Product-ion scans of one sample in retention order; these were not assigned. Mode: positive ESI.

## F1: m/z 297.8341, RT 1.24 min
112.0300	999
173.0408	597
208.9931	389
92.0459	375
176.9997	375
209.0632	375
102.0504	369
229.1776	369
147.1098	362
221.0188	342
136.0233	322
156.0740	322
136.0584	309
185.0951	295
204.0611	288
250.1256	288
105.0062	282
171.0638	282
260.9768	282
158.9087	275
156.0069	268
166.0958	268
277.0763	268
205.9344	261
253.0460	261
141.9893	255
204.9284	255
213.0078	248

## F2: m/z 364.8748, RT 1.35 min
216.9611	999
194.8508	966
279.9632	933
233.0740	802
329.9503	786
317.1148	754
236.0156	737
211.0852	704
176.9996	688
210.9177	655
147.1073	623
235.9087	623
260.9542	623
115.0804	606
271.0524	590
363.2155	590
213.0049	573
349.9877	573
275.2357	557
130.0718	540
156.0740	524
282.8083	524
269.8948	508
288.9775	508
229.1564	491
281.1555	491
280.2161	459
201.1121	426

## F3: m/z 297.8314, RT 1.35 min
209.0583	999
205.1329	947
162.0927	666
99.0892	603
103.0209	552
207.1460	552
295.1519	552
112.0305	541
188.0119	510
141.9726	468
143.0979	427
170.0640	427
202.0804	427
172.0847	416
251.0005	416
130.9964	406
133.0343	406
187.1051	395
173.0355	375
247.0032	364
188.0719	354
211.1401	354
234.1164	354
191.0476	323
264.9944	323
220.0295	312
188.0528	291
281.1288	281

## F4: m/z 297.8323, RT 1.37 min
112.0259	999
129.1077	952
269.1344	691
100.9087	560
136.0612	560
216.9993	532
287.1667	532
47.9398	523
147.1123	523
187.1143	514
286.1387	495
177.0051	486
177.1665	476
131.0011	467
130.1046	458
133.0023	458
256.1681	458
100.0874	448
209.0629	448
130.0864	439
143.0409	439
155.0523	430
271.1541	430
172.8264	420
165.0529	401
166.0840	392
207.0202	392
217.1135	392

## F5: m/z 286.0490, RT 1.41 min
131.0013	999
149.0139	721
165.0043	395
193.9914	389
173.9365	376
149.0361	327
178.9641	327
120.9533	321
201.0135	314
133.0206	308
141.0596	308
129.0983	296
166.9808	290
139.0032	278
172.9545	278
210.9928	278
102.9422	259
249.1642	259
94.0349	253
127.0845	247
195.1036	247
282.1400	247
145.9590	240
156.0591	240
194.9758	240
239.0157	234
129.1167	228
134.9586	222

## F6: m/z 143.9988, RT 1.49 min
115.0569	999
112.9868	458
103.0531	427
104.8901	146

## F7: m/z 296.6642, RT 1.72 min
177.0049	999
130.9982	676
227.1260	616
129.1052	555
221.0333	545
174.9921	535
149.8402	504
159.0464	494
178.0274	484
278.1262	474
121.0757	464
142.0898	454
194.1048	454
202.9858	454
205.1368	454
219.2102	424
251.0633	424
295.1414	424
173.1295	414
269.1242	414
122.1040	404
139.0968	404
203.0538	404
206.1368	404
233.1254	394
239.1384	394
241.0301	394
120.0811	383

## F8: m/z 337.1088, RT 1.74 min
120.0818	999
120.1019	436
104.0588	383
150.9888	383
110.9752	360
117.9543	360
146.0769	360
182.1152	360
199.0055	338
146.9771	330
176.0828	330
272.9740	330
165.0885	323
169.0102	323
178.0965	323
95.0634	315
299.1586	308
146.0601	300
199.0644	300
175.0948	293
335.1753	293
148.9871	278
177.1028	278
181.0916	278
185.9183	278
239.0740	263
243.1464	255
155.0051	240

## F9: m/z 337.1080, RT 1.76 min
120.0790	999
141.0714	422
245.9481	387
161.9890	380
79.8856	373
190.9927	345
206.9400	345
242.9512	345
318.9375	331
119.0843	317
130.9991	317
216.1301	317
144.0652	302
183.1471	302
234.9477	302
112.8981	295
260.1230	295
116.9609	289
147.0616	289
164.9992	289
214.9245	289
217.0959	289
243.0504	289
252.1106	281
167.0180	274
205.0337	274
209.0909	274
130.0605	267

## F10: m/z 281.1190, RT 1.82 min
120.0793	999
112.0102	301
131.0304	296
142.0483	296
112.0291	285
117.9391	280
178.9279	270
116.9306	250
103.0712	245
121.0647	245
99.0515	235
151.9897	235
183.9146	229
107.0597	224
95.0536	219
158.9711	214
197.0579	214
136.0694	209
172.9516	209
99.0100	199
166.0888	199
167.0769	189
200.0614	189
171.9854	178
175.0917	178
120.0962	173
172.0741	173
186.9553	173

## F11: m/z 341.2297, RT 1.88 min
110.0736	999
129.1027	675
147.1292	564
276.1739	509
126.0734	500
251.1280	500
177.0157	490
196.0603	453
146.1420	435
233.1411	435
305.1280	435
130.0924	416
253.1665	416
265.9505	416
310.7036	416
262.1057	407
106.0337	398
221.0337	398
289.1571	398
252.1172	389
250.1227	379
163.0665	370
235.1492	370
270.1990	361
335.2224	361
120.0803	351
123.1171	351
141.1023	351

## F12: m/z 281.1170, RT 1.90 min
120.0793	999
143.9507	631
141.9822	508
111.9893	456
194.9925	456
130.0696	438
138.0834	438
137.0782	412
102.0524	403
91.0585	394
157.9951	386
50.9243	377
121.0277	377
226.2461	368
185.9374	359
273.1320	359
164.9916	350
129.1008	342
171.0405	298
103.0552	289
113.0947	289
131.0033	289
173.0879	289
172.0692	280
120.0998	272
213.0282	254
142.8887	228
190.9653	219

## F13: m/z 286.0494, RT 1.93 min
131.0016	999
112.0316	409
151.0133	373
133.0114	355
138.9609	343
146.9751	337
147.0543	337
129.1053	331
166.9845	325
137.0269	319
159.0114	319
168.9844	313
185.0761	313
147.1097	295
136.9454	289
148.9720	289
174.9896	289
174.2066	283
193.9980	277
196.1519	271
98.9764	265
102.9704	259
136.0744	259
149.9888	253
176.9785	241
116.9759	235
142.9599	235
152.0781	235

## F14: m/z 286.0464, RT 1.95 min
131.0001	999
146.9747	415
178.9679	385
193.9996	316
134.9608	255
179.1275	255
112.0266	246
113.0269	229
127.9781	225
188.9590	225
116.9660	203
194.9063	203
164.9863	199
112.9939	190
117.0081	186
186.0105	186
176.9771	182
98.9725	169
97.0668	164
135.0232	160
150.9864	160
213.0570	160
101.9452	156
119.0126	156
149.0114	156
166.9794	151
175.1158	151
194.0190	151

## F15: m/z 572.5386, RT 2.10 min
526.5082	999
527.0024	171
528.5125	141
479.4882	119
130.9993	100
535.9962	100
527.5026	98
509.2111	89
478.9789	87
284.1438	84
488.0073	82
489.4667	82
468.8931	79
149.0137	73
344.1863	73
371.1247	73
430.9058	73
229.7345	71
479.0268	68
176.9757	67
379.6772	65
469.3410	65
465.9012	63
72.9245	62
302.1718	62
381.8495	60
453.1526	60
198.9970	59

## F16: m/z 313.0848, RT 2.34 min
131.0027	999
187.0422	218
203.0282	210
164.9402	197
120.0778	181
150.0202	181
134.9468	177
172.9672	153
193.0506	153
195.0199	153
149.0110	149
205.0476	145
209.0502	145
57.0765	141
98.9763	141
183.9226	141
211.1369	125
172.9280	121
223.0123	117
278.8626	105
174.9893	89
152.1539	72
175.0209	64
179.0395	48
150.8177	40

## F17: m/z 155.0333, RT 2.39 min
112.0267	999
131.0026	154
112.9922	136
103.0215	82
138.9701	80
110.0053	69
120.9597	52
100.9904	51
114.0077	51
113.0649	34
112.1233	23
131.1033	21

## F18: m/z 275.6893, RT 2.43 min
131.0036	999
115.0311	827
113.9800	655
182.9476	634
169.9417	601
237.0977	569
208.9883	559
136.0720	548
148.9747	548
166.0502	537
129.1098	526
135.9858	526
110.0740	516
184.9405	516
221.0389	494
258.1762	494
274.1739	494
113.0690	483
113.0098	473
188.0605	473
239.1381	473
273.2167	473
151.0521	462
195.1114	462
149.0111	451
159.1039	451
240.1754	440
267.1117	430

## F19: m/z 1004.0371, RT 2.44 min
943.9869	999
851.8432	372
945.9497	296
945.9988	296
800.4075	288
945.0265	288
933.5211	271
520.2133	254
876.5920	254
873.0104	237
921.9896	212
922.0379	212
944.1342	203
944.9653	195
923.0163	161
974.5327	144
634.8305	93
477.8541	42

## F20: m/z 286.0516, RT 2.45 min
131.0014	999
146.9431	370
156.9617	286
105.0752	265
116.9628	250
102.0441	245
155.0868	245
164.9843	245
178.9635	239
193.9901	239
146.9715	229
127.0416	224
140.9649	219
165.0040	219
168.9815	219
232.0092	219
132.0040	213
239.0459	213
195.1170	208
180.9873	203
130.0625	198
163.9075	198
149.0081	187
166.9817	172
218.9980	161
193.0367	156
253.0107	156
212.0102	135

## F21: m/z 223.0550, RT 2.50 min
149.0113	999
130.9985	795
197.9325	550
133.0387	520
139.0006	500
163.0178	479
132.9998	469
151.0107	459
158.0424	449
101.0244	428
103.0349	418
141.1350	418
145.0069	418
176.9994	418
120.0800	408
173.0117	408
156.9743	357
169.0023	316
190.9814	316
96.9375	296
163.0483	235
209.7955	92

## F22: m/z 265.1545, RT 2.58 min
131.0019	999
116.9694	608
171.0871	608
175.9984	608
123.0121	500
149.0381	500
198.9338	500
151.1208	478
117.0705	467
147.9913	467
158.9888	445
164.9889	413
114.0057	391
134.9423	391
166.9100	391
161.0463	380
177.0499	380
191.0833	369
124.0032	358
200.9626	348
172.9675	326
180.9926	315
115.0377	293
251.0350	293
192.2009	163
214.0013	141
191.8482	76

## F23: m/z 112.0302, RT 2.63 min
98.9765	999
63.6238	724
69.7306	624

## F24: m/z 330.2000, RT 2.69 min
177.0101	999
192.9484	691
185.1029	574
222.1312	531
131.9538	521
177.9887	500
227.1018	489
153.9521	468
165.0066	468
183.9280	468
178.9836	457
131.0013	446
143.9409	446
261.1401	446
113.0712	436
171.0011	436
113.0902	425
153.0037	425
239.0491	425
256.1325	414
222.9113	404
272.9671	393
150.0129	383
247.9600	383
216.9812	361
149.9472	330
156.0812	308
267.0496	298

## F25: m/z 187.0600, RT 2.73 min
112.9908	999
93.0596	799
110.0511	677
103.0328	655
118.0644	555
119.0059	544
98.9743	477
132.0109	422
100.9324	411
104.9550	389
124.9636	322

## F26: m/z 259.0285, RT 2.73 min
131.0013	999
94.9799	395
157.9997	395
176.0087	395
214.0009	395
132.0109	389
167.0150	368
256.1419	368
120.0777	354
149.0403	354
150.1054	354
141.0239	340
113.0204	333
155.0677	333
148.0370	305
179.0368	305
179.0660	305
129.1030	298
83.9215	291
130.1010	291
227.1047	284
187.9869	278
223.0434	278
110.0719	270
166.9716	264
211.9378	264
216.1910	264
101.0703	243

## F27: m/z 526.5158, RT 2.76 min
437.2219	999
524.7541	847
523.2337	628
401.1379	552
526.5136	552
458.2840	485
394.1752	466
177.0072	457
416.4138	457
396.1753	447
445.6828	419
470.7244	419
238.1215	400
332.2073	400
376.9156	400
487.6775	400
467.2881	371
485.2904	371
336.6507	352
156.0737	333
469.3191	323
98.9763	314
524.2485	314
324.1782	304
332.9543	295
378.1712	295
424.2243	295
517.1974	295

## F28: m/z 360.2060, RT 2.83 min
244.1672	999
213.0819	911
169.0916	679
316.2084	607
130.1056	591
185.1326	527
191.0720	503
351.1933	503
111.0798	496
186.1269	488
303.6804	480
51.0122	471
155.0891	471
329.1916	471
358.2224	471
225.1254	448
102.0582	440
113.8612	440
111.0945	431
177.0152	424
208.1427	424
305.8047	424
312.1588	424
181.1154	416
301.1390	416
244.1297	408
303.1920	408
352.2002	408

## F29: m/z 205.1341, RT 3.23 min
115.0374	999
89.9630	566
163.0255	556
112.0338	546
101.0144	536
112.0225	484
116.9736	484
139.9540	433
112.0252	422
133.0089	402
131.0008	381
144.9805	350
115.9757	288
115.0952	134

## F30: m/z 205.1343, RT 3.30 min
115.0359	999
97.0217	577
120.0865	566
147.0734	555
112.0207	533
103.0149	511
111.0778	500
126.1222	488
126.9991	488
106.9897	477
116.9650	477
113.9971	466
138.9607	422
113.0014	400
112.9866	377
120.9531	355
126.0999	355
133.0114	355
126.9162	244

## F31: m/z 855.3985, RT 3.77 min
853.4539	999
350.1519	729
726.6402	442
237.0518	426
702.1777	426
729.8920	426
351.1224	418
570.7970	418
824.9567	418
260.1705	385
758.3343	385
783.8705	385
676.6902	377
680.4091	377
785.9093	377
396.2187	369
651.3439	369
676.2454	360
797.8835	360
594.7773	352
618.2076	352
623.2507	352
745.3420	352
766.3553	352
558.8038	344
605.3224	344
736.8058	344
396.1870	336

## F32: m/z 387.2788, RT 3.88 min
205.1307	999
178.1195	259
206.1337	157
199.1057	65
312.1729	48
153.1021	43
234.2529	41
295.1321	41
208.1140	40
179.1290	39
142.0269	37
310.1176	37
319.0434	37
115.0844	37
149.9423	37
352.1292	37
111.1028	36
193.1252	36
215.1982	36
156.0712	35
167.0485	35
171.0739	35
200.1122	35
345.1310	35
156.1044	35
223.1442	34
266.1118	34
371.2278	34

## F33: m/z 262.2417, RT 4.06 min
200.2008	999
102.0892	351
201.1979	348
156.1713	324
200.2287	324
153.9866	241
212.0537	229
262.2388	221
98.9506	205
120.0778	201
113.9991	197
109.0023	186
162.9518	186
102.1105	178
221.9238	174
156.1979	166
175.1945	162
225.1941	162
112.9887	154
115.0375	150
129.0102	150
131.9835	146
150.1030	146
172.0662	142
155.1757	134
146.0406	130
132.0018	122
202.2115	118

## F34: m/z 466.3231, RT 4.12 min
337.2570	999
227.1828	786
209.1401	535
121.0822	519
136.0774	404
255.2138	349
462.2046	344
414.2906	333
313.1294	322
343.6700	322
389.1582	317
199.1456	300
412.2895	300
309.3724	289
203.0699	284
213.1178	284
373.1230	284
120.0774	279
202.9914	279
198.1480	273
157.1039	268
179.0582	268
297.1533	268
447.1871	268
111.0652	262
134.1028	262
169.0721	262
199.1035	262

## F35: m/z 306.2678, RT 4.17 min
200.1991	999
244.2228	973
143.0287	859
170.0612	570
209.0590	535
117.0125	491
118.8954	482
166.9715	456
188.9999	456
182.1902	430
154.9876	421
135.0416	412
132.0991	403
158.9661	394
173.0353	394
212.9147	377
88.9813	368
164.9811	359
288.2577	359
120.0844	350
172.1002	342
130.0649	333
131.0054	333
197.0020	324
243.0501	324
293.0782	324
156.9768	315
161.0462	315

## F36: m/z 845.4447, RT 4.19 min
845.4389	999
843.6223	670
286.1615	615
742.8525	593
253.7386	582
402.1539	582
443.2430	571
634.3196	571
745.7167	560
787.4152	560
639.3072	549
293.1597	538
732.6881	516
164.0552	483
610.8288	483
307.1448	472
373.1381	472
667.2886	472
777.4260	472
415.2547	461
710.4055	461
293.1188	450
634.2394	439
281.1450	428
416.2635	428
508.2467	428
734.2121	428
753.1742	428

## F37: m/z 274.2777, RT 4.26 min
102.0884	999
198.9323	946
151.9970	620
108.9961	579
112.9958	547
136.9871	536
184.0871	536
246.9872	494
111.0777	484
148.9797	484
197.9268	473
118.0470	463
134.9953	463
228.9725	452
177.0708	442
213.2367	442
89.9913	421
225.0300	410
256.2513	410
123.0042	400
111.9744	389
138.9607	389
212.2327	389
212.9291	389
199.0025	379
104.0708	358
120.0821	358
228.2329	358

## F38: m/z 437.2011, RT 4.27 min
348.1481	999
214.2337	771
102.0582	758
255.0929	746
183.1521	720
325.1562	720
399.1570	708
305.1652	683
269.3261	670
259.0972	657
349.1431	657
416.1723	657
256.1006	645
306.0898	645
319.1143	645
392.6567	645
292.9044	632
220.0468	620
384.3064	620
110.0657	607
303.1106	607
328.9210	607
200.1569	594
275.1692	594
303.9230	594
431.1696	594
299.1616	582
344.2450	582

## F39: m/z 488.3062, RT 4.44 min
276.0741	999
340.1369	916
300.1671	874
119.0517	846
158.0575	819
352.2379	819
344.0758	805
158.0975	791
321.7487	791
120.0783	764
256.1850	764
268.1530	750
319.8860	750
343.1396	750
111.0715	722
328.3880	722
92.9734	708
118.0968	708
344.1348	708
159.0916	694
295.1927	694
439.1714	694
371.2014	666
354.9261	652
415.1858	652
455.1836	652
197.1222	638
339.1841	625

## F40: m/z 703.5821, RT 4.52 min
184.0726	999
557.3524	253
229.1349	232
474.2554	214
549.6245	200
363.2109	196
205.1186	189
231.1680	178
383.2107	175
491.2230	171
214.0766	168
461.2001	168
215.1223	164
385.1867	164
136.0809	161
227.1766	161
375.2189	161
113.0669	157
118.0837	153
203.1074	153
229.1078	150
379.2159	150
493.7558	150
218.0897	146
561.7125	146
129.1028	143
185.0839	143
285.1029	143

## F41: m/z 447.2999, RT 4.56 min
426.7258	999
165.1086	896
300.9351	844
412.2789	844
229.0204	827
292.1764	827
299.1063	827
124.0339	793
185.0919	775
265.2689	724
291.1068	724
334.2032	724
130.0647	707
153.1265	707
310.9407	707
374.9722	707
109.1019	689
222.1458	689
263.1197	689
431.9665	689
325.2062	672
340.9655	672
355.1090	672
357.2931	672
389.2988	672
166.0220	655
188.0713	637
227.1435	637

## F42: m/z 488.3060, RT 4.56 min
340.6682	999
486.2905	966
429.2556	917
362.1542	901
391.1606	868
219.8166	852
321.3950	852
120.0777	835
431.1899	819
355.0003	786
407.7032	786
470.2790	786
299.9184	770
167.0792	737
234.1066	737
127.0146	721
182.9986	721
363.1425	721
390.7478	721
376.3788	704
406.9328	704
244.9225	688
269.1367	672
363.9158	672
336.8839	655
361.1866	655
183.1439	639
413.2624	639

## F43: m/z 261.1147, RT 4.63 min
130.9984	999
149.0128	738
148.0032	484
170.1000	484
169.0048	468
200.9905	460
200.1963	420
142.0150	404
238.0785	404
206.1252	389
171.0646	373
184.1383	357
187.0422	357
192.1013	357
166.9765	349
171.9619	349
201.1484	349
138.9583	333
223.1518	285
164.0959	270
180.9736	254
259.1485	254
184.9406	246
194.9976	206
124.0229	143
166.9560	103

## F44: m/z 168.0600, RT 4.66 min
112.0265	999
98.9962	617
131.0020	606
110.0074	584
98.9704	574
88.9944	542
160.9534	478
158.9812	468
71.8924	457
146.9674	425
113.0015	383
118.9649	372
132.0065	372
112.9698	340
162.9621	170
128.9652	128
121.0145	96
122.0019	53

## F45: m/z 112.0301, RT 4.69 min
98.9703	999
94.8869	867
87.0133	792
65.3338	773
109.2765	207
72.3990	189

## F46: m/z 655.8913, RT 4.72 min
472.2571	999
246.2431	789
514.2578	427
437.1950	414
177.1025	355
245.8852	355
558.3669	348
102.0642	329
345.2086	329
424.2898	329
561.2932	329
596.2866	329
132.0977	322
517.0798	322
543.3247	315
294.1888	309
512.8924	302
586.7742	302
229.1474	296
386.6907	289
509.2556	289
191.0802	283
279.1648	283
371.2354	283
403.2313	283
166.0809	276
190.0756	270
412.1279	270

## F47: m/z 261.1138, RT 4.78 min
131.0022	999
166.9766	347
118.8932	335
170.0767	335
149.0106	318
212.9203	271
136.9359	266
168.0575	266
171.0576	260
120.9487	243
156.9693	237
48.9820	225
205.9711	208
98.9783	202
159.0513	196
175.0025	191
140.9767	185
112.9951	162
217.9342	162
138.9537	156

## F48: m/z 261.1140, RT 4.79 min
131.0012	999
116.9375	565
191.0749	513
123.0109	504
77.9162	495
172.9490	495
112.9894	443
162.9595	417
171.0610	417
133.0181	382
102.9683	374
134.9399	374
184.9840	374
244.2357	374
163.0204	365
200.9174	339
138.9655	313
167.0306	304
177.0392	304
50.0230	295
170.1105	295
147.0807	287
170.2142	165
131.0441	139

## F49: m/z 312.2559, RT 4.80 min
131.0005	999
102.0342	415
229.1321	415
146.9553	359
105.0407	345
113.9907	331
118.9150	331
115.0312	317
149.0574	317
171.9646	317
253.0963	295
175.0270	289
176.0510	289
124.0098	281
147.9888	281
116.9414	267
152.1074	260
198.9268	260
200.9314	260
136.9244	246
221.0303	246
236.1376	246
296.9511	246
149.0259	232
219.1718	218
234.9474	218
223.0985	204
135.0739	190

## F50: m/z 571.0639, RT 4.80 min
526.5057	999
527.0115	551
309.1801	376
131.0024	367
102.0683	273
507.1092	273
563.7979	264
383.2578	233
454.3978	233
498.4908	229
504.2744	229
526.5750	229
217.1553	224
507.4944	215
191.1244	206
441.7418	206
451.4779	206
469.2462	206
120.0822	202
129.1006	202
229.1562	202
341.8956	202
404.1825	197
176.9730	193
437.1814	193
527.0580	193
204.1319	188
382.9076	188

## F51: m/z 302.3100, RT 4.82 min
209.0579	999
173.0420	533
105.0109	484
133.0078	424
106.0949	400
142.1241	400
154.9628	339
138.9631	327
150.0081	327
172.9777	327
210.0779	327
115.0333	321
161.0415	315
114.0712	309
212.9969	285
173.9624	279
164.9887	272
176.9928	272
143.0311	266
184.9893	266
191.0638	260
131.0008	254
112.0270	248
135.0253	236
171.9619	236
194.9922	236
211.0676	236
128.0072	224

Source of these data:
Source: Homo sapiens
Acquired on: maXis
Preparation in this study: UPLC separation with high-resolution qTOF MS on a Bruker maXis.
Sample: material: sputum; clinical group: cystic fibrosis; method: UPLC, Bruker maXis
Title: UPLC May 2014 CF Sputum
Accession: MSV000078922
